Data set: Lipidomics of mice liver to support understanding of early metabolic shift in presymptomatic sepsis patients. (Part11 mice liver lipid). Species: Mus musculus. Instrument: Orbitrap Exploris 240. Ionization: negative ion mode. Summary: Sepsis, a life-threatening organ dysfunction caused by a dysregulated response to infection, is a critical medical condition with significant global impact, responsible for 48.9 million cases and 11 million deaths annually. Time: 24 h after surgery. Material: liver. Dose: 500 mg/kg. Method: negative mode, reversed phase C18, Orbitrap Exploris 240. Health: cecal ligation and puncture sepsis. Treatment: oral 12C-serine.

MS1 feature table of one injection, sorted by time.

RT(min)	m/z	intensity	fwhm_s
3.24	575.107	1.0e5	3
3.24	537.133	9.7e4	3
3.24	720.011	7.5e4	3
3.24	701.086	7.4e4	3
3.26	623.109	1.5e5	3
3.26	649.128	1.2e5	5
3.26	598.131	9.8e4	3
3.26	693.034	7.7e4	3
3.26	683.005	7.5e4	3
3.26	625.106	7.4e4	3
3.26	719.091	6.7e4	3
3.27	736.519	1.3e5	3
3.29	205.840	2.1e5	31
3.29	215.868	1.9e5	15
3.29	235.926	1.4e5	4
3.29	217.866	1.2e5	5
3.29	502.138	1.1e5	32
3.29	229.921	1.1e5	10
3.29	239.949	9.6e4	4
3.29	261.892	7.9e4	31
3.29	225.897	7.2e4	5
3.29	229.874	6.6e4	60
3.29	504.135	6.5e4	22
3.30	221.842	2.3e5	31
3.30	207.837	1.9e5	31
3.30	254.957	1.1e5	31
3.30	492.109	7.6e4	32
3.30	607.328	7.5e4	32
3.31	219.845	3.2e5	33
3.32	204.974	1.5e5	32
3.32	255.822	1.2e5	31
3.32	494.106	7.0e4	31
3.33	252.997	1.3e5	36
3.39	209.834	6.9e4	31
3.41	621.111	1.0e5	4
3.43	744.048	7.0e4	3
3.45	521.083	3.6e5	4
3.45	746.024	1.2e5	4
3.45	611.133	1.1e5	4
3.45	647.109	7.4e4	4
